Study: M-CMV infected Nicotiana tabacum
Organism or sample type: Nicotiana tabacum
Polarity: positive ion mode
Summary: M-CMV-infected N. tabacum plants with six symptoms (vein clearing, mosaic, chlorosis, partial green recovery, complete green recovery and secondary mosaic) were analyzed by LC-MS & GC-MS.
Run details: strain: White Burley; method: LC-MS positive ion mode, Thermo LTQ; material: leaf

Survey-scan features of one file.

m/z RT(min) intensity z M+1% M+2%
604.2 3.56 1.6e4 1 38 -
652.6 3.56 1.5e4 1 36 -
518.2 3.57 3.8e4 - - -
839.3 3.57 3.7e4 1 41 -
523.5 3.57 2.9e4 1 36 -
347.2 3.57 2.1e4 - - -
286.4 3.57 1.9e4 - - -
309.3 3.57 1.5e4 - - -
857.5 3.57 1.4e4 1 69 -
684.4 3.57 1.2e4 - - -
162.0 3.57 1.1e4 - - -
295.2 3.57 1.0e4 - - -
178.2 3.57 3.8e4 - - -
355.3 3.57 3.2e4 1 28 -
320.4 3.57 1.9e4 - - -
348.3 3.57 1.4e4 - - -
495.4 3.58 1.5e4 - - -
517.5 3.58 1.3e4 - - -
294.2 3.58 1.3e4 - - -
482.2 3.58 9.6e3 - - -
166.1 3.59 5.3e4 - - -
457.4 3.59 3.2e4 1 35 -
299.2 3.59 2.9e4 - - -
416.4 3.59 2.3e4 - - -
468.6 3.59 1.5e4 - - -
580.6 3.59 1.3e4 - - -
346.4 3.59 1.2e4 - - -
606.4 3.59 1.1e4 - - -
483.2 3.59 1.1e4 - - -
473.0 3.59 1.0e4 - - -
846.5 3.59 9.8e3 - - -
413.4 3.59 5.0e4 - - -
327.3 3.59 4.0e4 1 22 -
406.2 3.59 3.8e4 - - -
612.3 3.59 3.6e4 - - -
450.0 3.59 3.3e4 - - -
220.2 3.59 3.0e4 - - -
417.3 3.59 2.9e4 1 45 -
405.0 3.59 2.9e4 - - -
580.2 3.59 2.5e4 - - -
338.2 3.59 2.3e4 - - -
450.9 3.59 1.8e4 - - -
819.5 3.59 1.2e4 - - -
430.6 3.59 1.2e4 - - -
492.4 3.59 1.2e4 - - -
505.4 3.59 1.1e4 - - -
487.4 3.59 1.1e4 - - -
337.2 3.60 5.1e4 - - -
595.2 3.60 4.4e4 - - -
449.3 3.60 3.2e4 - - -
332.3 3.60 3.2e4 1 31 -
596.2 3.60 3.1e4 1 57 30
610.4 3.60 2.8e4 - - -
362.1 3.60 2.5e4 - - -
228.1 3.60 2.2e4 - - -
711.4 3.60 2.0e4 - - -
314.2 3.60 1.7e4 - - -
838.0 3.60 1.7e4 - - -
359.6 3.60 1.7e4 - - -
437.2 3.60 1.6e4 - - -
221.1 3.60 1.4e4 - - -
592.5 3.60 1.4e4 - - -
399.4 3.60 1.4e4 - - -
534.5 3.60 1.4e4 1 47 -
948.4 3.60 1.4e4 - - -
431.4 3.60 1.3e4 - - -
364.3 3.60 1.2e4 - - -
467.6 3.60 1.2e4 - - -
419.3 3.60 1.2e4 - - -
490.3 3.60 1.0e4 - - -
614.2 3.60 9.6e3 - - -
331.3 3.60 5.4e4 - - -
447.1 3.60 5.0e4 - - -
594.1 3.60 4.9e4 - - -
448.3 3.60 4.8e4 - - -
165.2 3.60 4.2e4 - - -
210.2 3.60 3.9e4 - - -
611.9 3.60 3.4e4 - - -
517.2 3.60 3.3e4 - - -
323.2 3.60 3.1e4 - - -
420.3 3.60 2.9e4 - - -
415.3 3.60 2.9e4 - - -
232.2 3.60 2.9e4 - - -
414.4 3.60 2.7e4 - - -
579.2 3.60 2.7e4 - - -
345.3 3.60 2.4e4 - - -
616.2 3.60 2.3e4 - - -
318.2 3.60 2.1e4 - - -
321.2 3.60 2.0e4 - - -
617.1 3.60 1.9e4 - - -
361.2 3.60 1.7e4 - - -
475.4 3.60 1.6e4 - - -
428.5 3.60 1.6e4 - - -
474.3 3.60 1.5e4 - - -
354.3 3.60 1.5e4 - - -
837.4 3.60 1.5e4 - - -
873.4 3.60 1.5e4 - - -
461.7 3.60 1.4e4 - - -
549.7 3.60 1.2e4 - - -
933.7 3.60 1.1e4 - - -
698.1 3.60 1.1e4 - - -
441.4 3.60 1.1e4 - - -
977.8 3.60 1.1e4 - - -
460.3 3.60 1.1e4 - - -
664.3 3.60 9.8e3 - - -
330.3 3.61 3.2e4 - - -
445.1 3.61 3.1e4 - - -
376.3 3.61 3.0e4 - - -
609.9 3.61 2.6e4 - - -
444.0 3.61 2.4e4 - - -
340.2 3.61 2.3e4 1 38 -
226.2 3.61 2.0e4 - - -
175.2 3.61 1.9e4 - - -
254.1 3.61 1.6e4 - - -
466.4 3.61 1.4e4 - - -
653.2 3.61 1.4e4 - - -
409.5 3.61 1.3e4 - - -
451.4 3.61 1.3e4 - - -
902.3 3.61 1.3e4 - - -
512.5 3.61 1.1e4 - - -
174.3 3.62 5.0e4 - - -
908.6 3.62 2.3e4 1 42 -
140.1 3.62 2.2e4 - - -
298.0 3.62 1.5e4 - - -
910.1 3.62 1.4e4 - - -
429.4 3.62 1.1e4 - - -
528.5 3.62 1.1e4 - - -
381.3 3.62 9.9e3 - - -
403.8 3.62 9.8e3 - - -
886.3 3.62 4.3e4 1 50 17
885.4 3.62 2.4e4 - - -
329.4 3.62 2.1e4 - - -
297.1 3.62 1.3e4 - - -
380.3 3.63 2.0e4 - - -
352.0 3.63 1.6e4 - - -
538.2 3.63 1.5e4 - - -
894.4 3.63 1.4e4 1 77 -
421.3 3.63 1.1e4 - - -
298.3 3.63 1.0e4 - - -
716.7 3.63 9.8e3 - - -
840.8 3.64 2.5e4 - - -
537.1 3.64 1.8e4 - - -
536.2 3.64 1.6e4 - - -
519.3 3.64 1.6e4 - - -
459.5 3.64 1.2e4 - - -
351.3 3.64 1.1e4 - - -
124.0 3.65 3.3e4 - - -
343.3 3.65 1.7e4 - - -
547.4 3.65 1.2e4 - - -
526.4 3.66 3.9e4 1 55 -
299.3 3.66 2.7e4 - - -
306.4 3.67 3.9e4 1 29 17
327.3 3.67 3.1e4 1 23 -
750.3 3.67 4.9e4 1 39 -
755.5 3.67 2.7e4 1 35 -
541.5 3.67 1.2e4 - - -
325.3 3.67 1.1e4 - - -
406.2 3.68 5.2e4 1 24 -
208.2 3.68 2.2e4 - - -
227.2 3.68 1.4e4 - - -
405.4 3.68 1.3e4 - - -
334.3 3.68 1.1e4 - - -
840.2 3.69 3.8e4 - - -
879.5 3.69 1.6e4 1 51 -
661.4 3.69 1.5e4 - - -
557.5 3.69 1.3e4 - - -
855.6 3.69 1.1e4 - - -
518.4 3.69 1.1e4 - - -
867.5 3.69 9.7e3 - - -
822.5 3.70 3.7e4 - - -
379.4 3.70 3.2e4 - - -
686.4 3.70 2.9e4 1 39 27
472.2 3.70 2.3e4 - - -
378.3 3.70 2.2e4 - - -
271.9 3.70 1.8e4 - - -
273.2 3.70 1.6e4 - - -
230.2 3.70 1.5e4 - - -
876.4 3.70 1.4e4 - - -
477.4 3.70 1.4e4 - - -
92.2 3.70 1.4e4 - - -
912.3 3.70 1.2e4 - - -
408.2 3.70 1.2e4 - - -
353.4 3.70 1.1e4 - - -
410.3 3.70 9.5e3 - - -
113.1 3.70 9.5e3 - - -
145.0 3.71 2.6e4 - - -
162.1 3.71 2.0e4 - - -
711.5 3.71 1.6e4 - - -
104.0 3.71 1.6e4 - - -
119.0 3.71 1.5e4 - - -
543.6 3.72 1.9e4 - - -
405.2 3.72 1.9e4 - - -
660.3 3.72 1.3e4 - - -
871.0 3.72 3.4e4 - - -
853.4 3.72 1.1e4 - - -
873.3 3.72 1.1e4 1 61 -
890.6 3.72 1.1e4 - - -
877.4 3.72 1.0e4 1 69 -
251.2 3.72 1.0e4 - - -
604.2 3.73 2.4e4 1 41 -
390.1 3.73 2.2e4 - - -
609.4 3.73 1.9e4 1 56 -
468.3 3.73 1.7e4 - - -
272.2 3.73 1.5e4 - - -
215.2 3.73 1.3e4 - - -
350.4 3.73 1.3e4 - - -
658.9 3.73 1.1e4 - - -
268.2 3.73 1.0e4 - - -
383.3 3.74 1.9e4 - - -
388.1 3.75 4.5e4 - - -
521.5 3.75 4.2e4 - - -
360.3 3.75 2.0e4 - - -
546.3 3.75 2.0e4 - - -
473.3 3.75 1.7e4 - - -
365.3 3.75 1.4e4 - - -
545.5 3.75 1.2e4 - - -
579.2 3.75 1.0e4 - - -
517.2 3.75 2.7e4 - - -
762.4 3.75 2.4e4 - - -
455.5 3.75 1.4e4 - - -
461.2 3.75 1.4e4 - - -
544.5 3.75 1.4e4 - - -
516.6 3.75 1.3e4 - - -
892.2 3.75 1.1e4 - - -
551.4 3.75 9.8e3 - - -
349.4 3.75 9.7e3 - - -
411.4 3.76 3.1e4 - - -
143.1 3.76 1.6e4 - - -
557.9 3.76 1.1e4 - - -
347.3 3.76 9.9e3 - - -
471.7 3.76 9.6e3 - - -
108.0 3.76 9.6e3 - - -
285.3 3.77 4.6e4 - - -
821.3 3.77 4.6e4 - - -
401.4 3.77 1.9e4 - - -
176.1 3.77 1.6e4 - - -
439.4 3.77 1.3e4 - - -
786.4 3.77 1.1e4 - - -
275.2 3.77 1.1e4 - - -
838.6 3.78 5.1e4 - - -
861.6 3.78 4.3e4 1 44 24
270.2 3.78 2.1e4 - - -
474.4 3.78 1.1e4 - - -
312.3 3.78 1.0e4 - - -
323.1 3.78 1.0e4 - - -
284.2 3.78 1.0e4 - - -
859.5 3.78 9.6e3 - - -
493.5 3.78 2.4e4 1 45 -
331.3 3.78 1.9e4 - - -
146.1 3.78 1.6e4 - - -
491.4 3.78 1.5e4 - - -
373.5 3.78 1.2e4 - - -
236.1 3.79 2.8e4 - - -
492.4 3.79 2.4e4 - - -
451.3 3.79 1.4e4 - - -
160.2 3.80 1.6e4 - - -
495.5 3.80 1.4e4 - - -
362.2 3.80 1.2e4 - - -
823.4 3.81 4.0e4 1 51 -
225.2 3.81 3.3e4 - - -
647.4 3.81 1.5e4 - - -
490.5 3.81 1.2e4 - - -
687.5 3.81 1.1e4 - - -
705.7 3.81 9.5e3 - - -
646.2 3.81 1.5e4 - - -
489.5 3.81 1.2e4 - - -
540.4 3.82 1.4e4 - - -
940.5 3.82 1.0e4 - - -
167.0 3.83 4.3e4 - - -
299.1 3.83 3.5e4 - - -
172.1 3.83 3.4e4 - - -
777.3 3.83 2.8e4 1 56 -
168.1 3.83 2.8e4 - - -
926.3 3.83 2.4e4 1 41 -
300.1 3.83 1.9e4 - - -
423.4 3.83 1.8e4 - - -
856.4 3.83 1.5e4 1 67 -
283.3 3.83 1.5e4 - - -
463.5 3.83 1.1e4 - - -
149.1 3.83 4.6e4 - - -
371.1 3.83 3.8e4 - - -
414.4 3.83 1.5e4 - - -
570.2 3.83 1.2e4 - - -
125.0 3.83 1.0e4 - - -
411.4 3.84 2.9e4 - - -
314.2 3.84 1.5e4 - - -
251.2 3.84 1.1e4 - - -
466.1 3.84 9.7e3 - - -
241.2 3.85 1.5e4 - - -
257.2 3.85 1.1e4 - - -
539.4 3.86 3.5e4 - - -
378.2 3.86 3.3e4 - - -
377.3 3.86 2.6e4 - - -
406.2 3.86 2.3e4 - - -
376.2 3.86 2.1e4 - - -
382.3 3.86 2.0e4 - - -
361.4 3.86 1.9e4 - - -
258.0 3.86 1.9e4 - - -
383.4 3.86 1.9e4 - - -
233.4 3.86 1.9e4 - - -
360.3 3.86 1.5e4 - - -
672.5 3.86 1.4e4 - - -
359.3 3.86 1.4e4 - - -
345.3 3.86 1.2e4 - - -
381.3 3.86 1.1e4 - - -
497.4 3.86 1.1e4 - - -
259.1 3.86 2.3e4 - - -
379.3 3.86 1.4e4 - - -
263.2 3.86 1.3e4 - - -
169.1 3.87 3.6e4 - - -
389.3 3.87 3.1e4 - - -
209.1 3.87 3.1e4 - - -
239.3 3.87 2.5e4 - - -
855.3 3.87 2.2e4 - - -
955.5 3.87 1.4e4 1 68 -
762.9 3.87 1.3e4 - - -
335.2 3.88 5.1e4 1 23 -
357.3 3.88 2.6e4 1 29 -
387.6 3.88 2.1e4 - - -
445.3 3.88 1.7e4 - - -
446.2 3.88 1.5e4 - - -
873.5 3.88 1.4e4 - - -
843.5 3.89 4.9e4 1 65 -
837.9 3.89 4.6e4 - - -
186.1 3.89 3.3e4 - - -
390.5 3.89 2.9e4 - - -
397.4 3.89 1.8e4 1 41 -
842.7 3.89 1.1e4 - - -
875.5 3.89 1.1e4 - - -
520.3 3.89 1.0e4 - - -
366.2 3.89 1.0e4 - - -
402.1 3.89 1.5e4 - - -
313.3 3.89 1.4e4 - - -
957.2 3.90 3.2e4 1 39 -
501.2 3.90 3.0e4 1 31 -
471.4 3.90 1.4e4 - - -
913.1 3.90 1.4e4 - - -
510.2 3.91 4.0e4 1 48 21
966.4 3.91 3.3e4 1 55 -
912.5 3.91 2.8e4 - - -
495.3 3.91 1.9e4 - - -
513.3 3.91 1.9e4 - - -
439.3 3.91 1.4e4 - - -
476.3 3.92 4.9e4 - - -
620.1 3.92 3.4e4 1 29 -
415.4 3.92 3.0e4 1 28 -
501.4 3.92 3.0e4 1 31 25
477.5 3.92 2.9e4 - - -
625.5 3.92 2.3e4 1 50 -
934.7 3.92 2.1e4 - - -
518.3 3.92 1.3e4 - - -
516.5 3.92 9.5e3 - - -
193.3 3.92 3.9e4 - - -
604.3 3.92 2.7e4 1 34 -
573.4 3.92 1.3e4 - - -
233.1 3.93 3.2e4 - - -
519.2 3.93 1.8e4 - - -
638.0 3.93 1.8e4 - - -
541.4 3.93 1.6e4 - - -
807.4 3.93 1.5e4 1 75 -
293.4 3.93 1.3e4 - - -
603.3 3.93 1.0e4 - - -
341.4 3.94 1.8e4 1 37 -
932.6 3.94 1.5e4 1 80 -
419.4 3.94 1.1e4 - - -
679.4 3.94 1.1e4 - - -
414.2 3.94 3.1e4 - - -
362.3 3.94 2.1e4 - - -
363.3 3.94 1.9e4 - - -
367.3 3.94 1.4e4 - - -
80.2 3.94 1.1e4 - - -
473.2 3.95 3.3e4 - - -
468.1 3.95 2.5e4 - - -
356.3 3.96 3.3e4 - - -
333.2 3.96 1.8e4 - - -
316.3 3.96 1.7e4 - - -
351.2 3.96 1.5e4 - - -
317.3 3.96 1.4e4 - - -
334.3 3.96 1.3e4 - - -
986.3 3.96 1.1e4 - - -
340.4 3.96 1.1e4 - - -
355.3 3.96 3.0e4 - - -
238.2 3.96 3.0e4 - - -
333.4 3.96 1.7e4 - - -
606.3 3.96 1.4e4 - - -
971.3 3.96 1.2e4 - - -
310.3 3.96 1.1e4 - - -
214.2 3.96 1.0e4 - - -
559.6 3.96 1.0e4 - - -
607.5 3.96 9.8e3 - - -
438.3 3.96 9.5e3 - - -
693.4 3.97 2.5e4 1 41 -
969.3 3.97 2.3e4 - - -
715.6 3.97 2.2e4 - - -
295.3 3.97 1.9e4 - - -
490.3 3.97 1.4e4 - - -
522.4 3.97 1.2e4 - - -
991.4 3.97 1.0e4 1 71 -
489.3 3.98 1.6e4 - - -
795.4 3.98 1.2e4 - - -
